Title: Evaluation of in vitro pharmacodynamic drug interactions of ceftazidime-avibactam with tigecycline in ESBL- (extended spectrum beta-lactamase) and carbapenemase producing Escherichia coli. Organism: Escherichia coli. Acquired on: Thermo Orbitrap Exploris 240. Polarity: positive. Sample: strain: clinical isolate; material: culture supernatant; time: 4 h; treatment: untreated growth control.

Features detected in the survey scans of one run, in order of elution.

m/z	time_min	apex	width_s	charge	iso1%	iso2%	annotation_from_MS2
584.3280	1.69	1.7e7	3	-	-	-
374.1740	1.69	1.5e7	6	-	-	-	C16H28N3O5S+
277.1178	1.69	1.4e7	4	-	-	-
392.2539	1.69	1.3e7	3	1	19	-
259.1649	1.69	1.3e7	4	1	11	-	C12H23N2O4+
155.0813	1.69	1.2e7	5	-	-	-	C7H11N2O2+
132.1017	1.69	1.2e7	6	1	6	-
316.1287	1.69	1.1e7	6	-	-	-
307.1648	1.69	1.1e7	4	-	-	-	C16H23N2O4+
439.2546	1.69	9.3e6	3	-	-	-	C21H35N4O6+
261.1230	1.69	8.9e6	4	1	13	-	C14H16N2O3 [M+H]+
360.1913	1.69	8.4e6	4	-	-	-
166.0860	1.69	7.7e6	70	1	12	-	C9H12NO2+
586.3800	1.70	1.4e7	4	1	31	7
489.3064	1.70	1.2e7	4	1	29	-	C26H41N4O5+
358.2696	1.70	1.1e7	4	-	-	-
245.0952	1.70	1.1e7	4	1	11	-
412.2226	1.70	7.1e6	4	1	26	-
199.1075	1.75	1.2e7	7	1	9	-	C9H15N2O3+
441.3065	1.78	8.7e7	15	1	22	3	C22H41N4O5+
289.1542	1.83	2.6e7	7	1	16	1	C16H21N2O3+
88.1119	1.83	8.6e6	5	-	-	-
245.0952	1.86	8.3e6	5	1	11	4
485.2597	1.97	5.3e7	8	1	23	4
243.1336	1.97	5.0e7	10	1	11	1
241.1544	1.97	1.7e7	10	1	12	-	C12H21N2O3+
116.0704	2.00	2.7e7	17	-	-	-
122.0809	2.03	9.4e6	5	-	-	-
376.2225	2.07	9.4e6	11	1	23	-
687.5001	2.09	3.4e7	7	1	37	7
227.1751	2.09	1.8e7	11	1	13	-	C12H23N2O2+
199.1802	2.09	8.0e6	10	1	11	-	C11H23N2O+
344.2537	2.10	3.2e8	10	1	17	2
116.0704	2.10	3.2e7	22	1	5	-
572.4006	2.12	7.1e6	12	1	29	-
685.4844	2.14	1.9e7	13	1	39	-
213.1595	2.14	7.6e6	9	1	11	-
342.2382	2.20	2.9e8	11	1	18	-
683.4687	2.21	1.5e7	8	1	40	-
279.1698	2.24	1.2e8	8	1	15	1
427.2909	2.38	1.7e7	11	1	22	3	C21H39N4O5+
122.0809	2.40	9.6e6	22	-	-	-
99.0915	2.45	7.4e6	5	-	-	-	C5H11N2+
313.1541	2.46	7.3e6	10	1	22	-
245.1856	2.48	4.4e8	19	1	13	1
86.0962	2.48	1.6e7	57	1	5	-	C5H12N+
275.1386	2.49	1.2e7	9	1	20	-	C15H19N2O3+
330.2382	2.55	8.1e6	14	1	21	-
413.2753	2.57	2.2e7	12	1	21	3	C20H37N4O5+
251.1498	2.62	2.2e8	53	1	12	1
439.2909	2.62	7.3e7	25	1	23	3	C22H39N4O5+
655.4376	2.68	1.7e7	14	1	34	-
328.2225	2.69	2.1e8	19	-	-	-
329.2259	2.74	3.3e7	19	-	-	-
116.0704	2.75	1.8e7	32	-	-	-
122.0810	2.78	9.8e6	6	-	-	-
279.1698	2.81	1.1e8	10	1	14	1
471.2443	2.94	9.2e6	22	1	26	-	C21H35N4O8+
122.0809	2.97	9.5e6	13	-	-	-
491.2857	2.98	1.8e7	15	1	26	-	C25H39N4O6+
265.1542	3.03	8.4e7	13	1	14	1	C14H21N2O3+
394.2332	3.05	2.4e7	12	1	21	3
114.0660	3.05	1.4e7	5	-	-	-
104.1068	3.09	1.1e7	8	-	-	-	Choline, C5H14NO [M]+
116.0704	3.12	1.6e7	7	-	-	-
114.0660	3.15	2.6e7	8	1	4	-
104.1068	3.17	2.1e7	6	-	-	-	Choline, C5H14NO [M]+
263.1420	3.23	3.6e7	13	1	12	4	C11H23N2O3S+
104.1068	3.23	3.5e7	3	-	-	-	Choline, C5H14NO [M]+
229.1544	3.25	1.5e8	95	-	-	-
104.1068	3.28	4.1e7	4	1	0	-
269.1063	3.29	3.7e7	20	1	12	4	C11H17N4O2S+
116.0704	3.29	2.0e7	14	-	-	-
104.1068	3.31	5.9e7	4	1	0	-
122.0810	3.31	9.2e6	12	-	-	-
231.1700	3.33	1.8e8	51	-	-	-	C11H23N2O3+
116.0704	3.33	1.7e7	6	-	-	-
235.1186	3.40	4.8e7	24	-	-	-	C11H15N4O2+
544.3698	3.40	8.4e6	31	1	26	-
116.0704	3.42	1.9e7	36	-	-	-
104.1068	3.48	1.6e8	8	1	5	-	C5H14NO+
104.1069	3.54	1.5e8	5	1	5	-
522.4219	3.54	1.9e7	8	1	25	5
104.1068	3.57	1.5e8	11	1	0	-
316.2226	3.57	8.1e7	19	1	15	-
199.1440	3.57	9.0e6	19	1	13	-	C10H19N2O2+
122.0810	3.57	8.3e6	6	-	-	-
546.3856	3.59	9.2e6	18	1	31	-
235.1186	3.60	6.0e7	13	-	-	-	C11H15N4O2+
132.1017	3.62	1.0e7	14	-	-	-	C6H14NO2+
237.1343	3.63	1.1e7	44	1	13	-
336.1914	3.65	2.2e7	15	1	19	2	C17H26N3O4+
72.0806	3.65	1.5e7	20	1	4	-
247.1075	3.65	8.9e6	14	1	15	-	C13H15N2O3+
231.1700	3.68	6.2e8	17	1	12	-	C11H23N2O3+
132.1017	3.68	1.0e7	6	-	-	-	C6H14NO2+
270.1921	3.73	2.2e8	12	1	12	1	C12H24N5O2+
231.1699	3.74	6.1e8	10	-	-	-	C11H23N2O3+
130.0973	3.76	1.6e7	8	1	5	-	C5H12N3O+
70.0650	3.76	1.0e7	16	1	5	-
122.0810	3.84	8.8e6	17	-	-	-
86.0963	3.88	2.2e7	30	-	-	-	C5H12N+
304.1764	3.88	1.7e7	10	1	15	2
314.2070	3.90	3.6e7	17	1	15	1
122.0810	4.01	9.7e6	14	-	-	-
326.2070	4.04	1.7e7	40	1	19	-	C16H28N3O4+
510.3279	4.04	1.4e7	21	1	28	5
166.0860	4.04	9.6e6	10	-	-	-	C9H12NO2+
86.0963	4.08	2.4e7	7	-	-	-	C5H12N+
360.1914	4.15	9.4e6	43	1	22	3
265.1543	4.18	5.3e7	17	1	14	-	C14H21N2O3+
229.1466	4.18	9.1e6	13	-	-	-
263.1422	4.19	2.5e7	14	1	11	6	C11H23N2O3S+
86.0963	4.22	2.7e7	11	-	-	-	C5H12N+
70.0638	4.25	7.4e6	7	1	7	-
394.2333	4.27	1.7e7	17	1	22	4
70.0650	4.27	1.1e7	11	1	5	-
622.3800	4.28	8.7e6	14	1	36	-	C31H52N5O8+
229.1469	4.30	1.1e7	17	1	5	9
229.1478	4.30	9.9e6	20	-	-	-
70.0639	4.30	7.3e6	6	1	8	-
86.0963	4.32	3.1e7	6	-	-	-	C5H12N+
229.1543	4.33	1.4e9	25	1	12	1
166.0861	4.33	2.6e7	15	-	-	-	C9H12NO2+
276.1702	4.35	1.2e7	13	1	15	-	C15H22N3O2+
70.0649	4.35	1.2e7	6	1	6	-
230.1515	4.35	1.1e7	25	1	9	-
86.0963	4.38	3.4e7	4	-	-	-	C5H12N+
514.3228	4.38	2.6e7	19	1	28	-	C24H44N5O7+
229.1617	4.38	1.1e7	25	1	11	-
242.1860	4.41	9.4e7	21	-	-	-	C12H24N3O2+
70.0650	4.44	8.6e6	19	-	-	-
166.0860	4.46	5.2e7	7	-	-	-	C9H12NO2+
86.0963	4.47	4.2e7	8	-	-	-	C5H12N+
229.1602	4.47	1.0e7	23	-	-	-
470.2967	4.49	1.4e7	18	-	-	-	C22H40N5O6+
242.1860	4.50	1.2e8	8	1	11	-	C12H24N3O2+
573.3961	4.50	9.3e6	11	1	33	7
167.0894	4.50	7.3e6	10	-	-	-
132.1017	4.52	1.5e8	21	-	-	-	C6H14NO2+
120.0806	4.52	2.3e7	8	-	-	-	C8H10N+
231.1125	4.52	1.2e7	9	1	16	-
560.3645	4.53	1.9e7	30	-	-	-
332.2176	4.56	3.6e7	22	-	-	-	C15H30N3O5+
133.1050	4.56	1.0e7	6	-	-	-
120.0806	4.61	7.0e7	6	1	6	-	C8H10N+
295.1648	4.64	1.1e8	12	1	16	1	C15H23N2O4+
132.1017	4.70	2.0e8	6	-	-	-
166.0860	4.73	5.4e8	8	-	-	-
594.3487	4.73	2.1e7	12	1	34	7
133.1050	4.75	1.8e7	8	-	-	-
149.0595	4.75	7.7e6	15	1	11	-
70.0638	4.76	8.9e6	18	1	5	-
263.1386	4.78	9.8e8	17	1	15	1
166.0860	4.78	5.3e8	4	1	0	-
120.0806	4.78	1.6e8	10	1	9	-	C8H10N+
167.0893	4.78	5.2e7	4	1	4	-
86.0962	4.81	1.7e8	6	-	-	-	C5H12N+
172.1062	4.81	1.1e7	16	1	5	-
167.0894	4.82	5.2e7	9	1	4	-
132.1017	4.84	3.9e8	8	-	-	-	C6H14NO2+
304.1763	4.86	1.9e8	11	1	15	1
86.0963	4.87	1.8e8	4	-	-	-	C5H12N+
231.1126	4.87	9.4e6	8	1	16	-
86.0962	4.95	2.9e8	6	1	6	-	C5H12N+
256.1765	4.95	2.7e8	9	1	11	-	C11H22N5O2+
86.0963	5.00	3.4e8	10	1	5	-	C5H12N+
132.1017	5.01	7.7e8	10	1	7	-	C6H14NO2+
139.1189	5.01	7.5e6	19	-	-	-
329.1492	5.04	3.1e7	12	1	21	4
254.1608	5.06	3.5e8	11	1	11	-	C11H20N5O2+
116.0704	5.09	1.6e7	7	-	-	-
371.2284	5.09	1.1e7	16	1	19	-	C17H31N4O5+
133.1050	5.10	3.9e7	5	-	-	-
166.0860	5.12	4.3e7	18	-	-	-	C9H12NO2+
120.0806	5.15	1.2e7	19	1	8	-	C8H10N+
86.0962	5.17	1.0e8	6	1	6	-	C5H12N+
260.1424	5.20	2.2e7	8	1	11	5	C11H22N3O2S+
122.0810	5.20	9.4e6	74	-	-	-
276.1701	5.23	1.4e8	9	1	16	1	C15H22N3O2+
116.0704	5.23	1.6e7	6	-	-	-
320.1634	5.27	3.9e7	9	1	12	4	C13H26N3O4S+
228.1704	5.29	3.9e7	12	-	-	-	C11H22N3O2+
217.1544	5.29	3.7e7	6	-	-	-
301.1291	5.29	1.6e7	17	1	17	2	C15H17N4O3+
129.1021	5.29	9.2e6	7	1	6	-
86.0963	5.33	1.3e8	4	-	-	-	C5H12N+
217.1544	5.37	5.5e7	7	1	10	1
411.2597	5.37	1.0e7	16	1	23	3
374.2281	5.37	8.0e6	14	1	22	-
87.0996	5.38	1.1e7	9	-	-	-
86.0962	5.43	1.9e8	4	1	6	-	C5H12N+
228.1703	5.43	1.3e8	8	1	11	-	C11H22N3O2+
545.3649	5.43	3.1e7	7	1	28	4
139.1188	5.43	8.7e6	9	-	-	-
132.1016	5.44	3.9e8	18	1	0	-	C6H14NO2+
311.1022	5.44	9.1e6	8	1	19	-
86.0962	5.46	2.1e8	4	1	5	-	C5H12N+
318.2018	5.46	1.0e8	9	1	14	1	C14H28N3O5+
118.0860	5.46	4.1e7	6	-	-	-
